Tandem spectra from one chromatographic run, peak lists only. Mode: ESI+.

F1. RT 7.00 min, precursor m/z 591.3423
strong (>30%): 102.0645 124.0771 133.0824 177.1068
medium (5-30%): 131.0652 134.0869 144.0741 146.0906 155.0941 166.0845 168.1024 174.0690 175.0925 180.0971 188.0975 210.1109 221.1322 292.1404 343.1523 440.2130 456.2072 466.1858

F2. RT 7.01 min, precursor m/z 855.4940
strong (>30%): 124.0770 133.0818 177.1075
medium (5-30%): 102.0639 134.0869 144.0728 146.0894 155.0947 157.0840 166.0849 168.1023 175.0898 180.0993 188.0970 190.1157 199.0871 199.1183 221.1333 232.1205 254.1345 265.1589 546.1027

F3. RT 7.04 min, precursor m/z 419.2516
strong (>30%): 166.0845 295.1419
medium (5-30%): 130.0638 164.0687 167.0879 180.0993 258.0272 277.1305 280.1155 286.0236 294.1360 296.1445 318.0532
weak (<5%): 236.1305 303.1616

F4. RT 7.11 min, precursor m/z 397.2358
strong (>30%): 109.1000 119.0817 121.0975 133.0952 135.1143 145.0956 147.1146 149.1279 153.0942 159.1127 187.1412 189.1598 191.1378 195.1343 201.1574 203.1742 213.1516 216.1752 229.1947 247.1691 282.7341 339.2610

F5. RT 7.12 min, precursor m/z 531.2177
strong (>30%): 354.1418 396.1888 397.1916
medium (5-30%): 102.0652 133.0823 146.0914 177.1082 238.0954 250.0968 251.1020 276.1116 292.1414 336.1318 355.1437 422.1684 423.1695
weak (<5%): 124.0782 144.0741 294.1230 398.1952 531.2203

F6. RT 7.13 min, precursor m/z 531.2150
strong (>30%): 354.1394 396.1862
medium (5-30%): 102.0644 124.0770 133.0816 146.0893 177.1049 250.0952 251.0993 276.1114 292.1431 336.1314 337.1320 355.1425 357.2706 378.1771 397.1873 422.1658 423.1667 531.2135
weak (<5%): 221.1326 362.1063

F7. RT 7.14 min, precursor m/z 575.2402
strong (>30%): 133.0821 266.0891 456.2054 457.2094
medium (5-30%): 102.0643 124.0780 144.0721 146.0904 166.0851 177.1071 221.1317 250.0971 292.1040 308.1361 378.1413 396.1501 414.1607 438.1949 439.2001 440.2098 482.1842 483.1858

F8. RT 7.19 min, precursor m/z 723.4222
strong (>30%): 102.0651 124.0772 133.0831 144.0732 146.0910 166.0859 168.1022 177.1077
medium (5-30%): 115.0734 155.0952 175.0931 178.1104 180.0996 188.0998 206.7741 212.1284 221.1319 303.1631 357.2756 448.1823 613.3201 701.3817

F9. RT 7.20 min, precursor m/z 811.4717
strong (>30%): 102.0657 133.0827 146.0898 177.1086
medium (5-30%): 115.0730 117.0872 124.0776 131.0674 144.0753 155.0959 157.0810 166.0849 168.1036 178.1099 180.0996 188.0977 199.1226 221.1328 232.1214 303.1631 357.2679 466.1919

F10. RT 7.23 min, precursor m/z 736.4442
strong (>30%): 102.0667 133.0855 177.1119
medium (5-30%): 115.0750 117.0907 124.0794 144.0776 146.0925 152.0596 155.0984 161.1187 166.0895 168.1091 188.1007 190.1182 196.0840 210.1150 221.1390 301.1541 309.1867 414.3051 466.1906

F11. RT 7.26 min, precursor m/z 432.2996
strong (>30%): 107.0812 121.0987 131.0820 133.0952 145.0959 147.1136 158.0757 159.1118 161.1280 163.1061 177.1212 199.1443 201.1583 213.1566 215.1753 254.1949 255.2021 321.2451 339.2586 381.3032 413.2896 414.2900

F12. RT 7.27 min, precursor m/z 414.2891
strong (>30%): 107.0811 133.0990 145.0984 147.1123 149.1288 157.0958 159.1116 173.1267 175.1419 180.0919 185.1265 201.1595 227.1732 255.2027 381.3036 399.3162
medium (5-30%): 119.0814 135.1127 189.1546 199.1428 253.1862 363.2938

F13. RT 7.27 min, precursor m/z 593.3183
strong (>30%): 180.0972 303.1622
medium (5-30%): 124.0734 133.0824 181.1000 304.1641 343.1544 344.1626 468.2359

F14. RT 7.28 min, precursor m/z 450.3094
strong (>30%): 201.1569 339.2595 414.2887
medium (5-30%): 105.0674 133.0956 135.1129 147.1117 149.1279 158.0760 159.1114 161.1277 163.1446 175.1423 177.1210 187.1424 199.1419 211.1408 213.1578 215.1729 321.2486 340.2623 415.2936

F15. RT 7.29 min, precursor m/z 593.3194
strong (>30%): 180.0974 303.1631
medium (5-30%): 124.0737 181.1002 304.1657 343.1563 344.1631 468.2378
weak (<5%): 133.0819

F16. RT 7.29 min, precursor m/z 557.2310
strong (>30%): 292.1419 380.1564 422.2026 448.1814
medium (5-30%): 250.0962 276.1113 277.1151 293.1456 318.1206 318.1558 362.1445 381.1589 423.2057 449.1837
weak (<5%): 251.0990 276.0755 406.1342 424.2062 430.1694 557.2312

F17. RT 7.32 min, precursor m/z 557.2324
strong (>30%): 250.0970 292.1431 380.1570 422.2033 448.1816
medium (5-30%): 251.1000 276.0753 276.1121 277.1154 293.1460 318.1211 318.1569 362.1460 381.1593 423.2059 449.1848
weak (<5%): 302.0907 404.1916 406.1349

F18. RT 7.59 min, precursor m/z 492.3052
strong (>30%): 135.1139 145.0988 147.1158 157.0988 161.1294 163.1466 165.0889 173.1294 175.1455 177.1212 184.0714 201.1627 215.1770 236.0886 276.1184 321.2565 339.2671 456.3424 492.3048
medium (5-30%): 121.0985 133.0975 489.1893

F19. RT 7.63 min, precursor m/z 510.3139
strong (>30%): 135.1141 147.1140 149.1289 159.1130 161.1292 175.1441 177.1240 201.1594 215.1752 218.0768 236.0872 321.2519 339.2628 492.3019 493.3055
medium (5-30%): 107.0826 119.0836 121.0994 136.0369 173.1285 191.1391 227.1749

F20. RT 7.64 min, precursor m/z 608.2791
strong (>30%): 339.2625 492.3033 493.3067
medium (5-30%): 133.0842 135.1136 147.1143 149.1300 154.0468 161.1288 177.1224 201.1600 211.1430 215.1747 225.1599 229.1543 236.0874 243.1709 295.2372 321.2525 340.2654 382.1941 494.3078

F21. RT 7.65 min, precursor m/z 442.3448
strong (>30%): 442.3462
medium (5-30%): 129.0656 133.0980 135.1134 137.1313 144.0983 149.0952 156.0877 157.0477 157.0801 161.0612 161.1275 162.1173 175.1456 188.1467 193.1059 231.1276 253.1888 255.2068 267.1660 273.1355 425.2979

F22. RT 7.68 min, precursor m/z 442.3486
strong (>30%): 144.0990 442.3496
medium (5-30%): 62.9794 130.0642 133.0986 136.0847 139.1080 145.0633 145.0968 151.1103 177.1671 201.0484 205.1104 223.1431 255.1641 263.2322 269.1248 282.1127 338.0670 357.1548 408.1690 416.7473

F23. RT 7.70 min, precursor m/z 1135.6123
strong (>30%): 492.3103 493.3122 510.3202
medium (5-30%): 339.2673 494.3160 511.3224 528.3315 529.3342

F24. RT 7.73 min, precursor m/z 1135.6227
strong (>30%): 492.3142 493.3176 510.3240 528.3356
medium (5-30%): 339.2700 494.3196 511.3275 529.3391
weak (<5%): 512.3286

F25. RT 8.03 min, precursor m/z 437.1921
strong (>30%): 437.1894
medium (5-30%): 121.1003 123.1123 131.0813 135.0490 145.0855 147.0410 147.1196 170.1041 173.1282 175.1497 177.1282 180.0609 261.1019 273.2668 280.1143 319.2810 321.8149 338.1599 363.2604 371.2001 400.0911

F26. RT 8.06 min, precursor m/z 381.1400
strong (>30%): 222.1164 223.1236 224.1306
medium (5-30%): 118.0513 119.0648 132.0794 145.0520 181.0905 182.0705 183.0770 196.1072 202.1123 207.1423 208.1029 209.1054 224.1652 225.1353 239.1182 246.1213 249.0551 255.1197 287.0853

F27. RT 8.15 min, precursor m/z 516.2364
strong (>30%): 338.1529 380.2012 381.2026 406.1793
medium (5-30%): 238.1022 320.1436 339.1570 382.2084 407.1845
weak (<5%): 108.0433 239.1046 276.1182 306.1282 321.1473 346.1258 516.2339

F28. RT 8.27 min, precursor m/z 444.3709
strong (>30%): 444.3697
medium (5-30%): 144.1023 149.1353 165.0914 247.2504 265.2543 289.1560 367.2878 368.2923
weak (<5%): 95.0835 109.0639 121.1006 124.0822 157.0520 181.1599 203.0770 223.0540 255.1618 264.1138 269.1808 316.1976 436.1469

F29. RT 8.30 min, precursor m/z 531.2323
strong (>30%): 354.1516 396.1994 422.1785
medium (5-30%): 140.0683 250.1046 251.1088 276.1204 292.1501 336.1407 339.2694 355.1551 397.2029 398.2049 411.2011 423.1824 492.3138
weak (<5%): 136.0404 236.0947 318.1308 362.1586 493.3161 531.2327

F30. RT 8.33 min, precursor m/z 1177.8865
strong (>30%): 357.2805 358.2824
medium (5-30%): 339.2681 375.2891 376.2924 785.5925 786.5947
weak (<5%): 359.2847

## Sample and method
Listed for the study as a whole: Homo sapiens, Rattus norvegicus
Instrument: maXis
Preparation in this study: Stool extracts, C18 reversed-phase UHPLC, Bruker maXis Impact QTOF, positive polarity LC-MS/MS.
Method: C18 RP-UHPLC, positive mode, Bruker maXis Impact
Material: stool
Dataset: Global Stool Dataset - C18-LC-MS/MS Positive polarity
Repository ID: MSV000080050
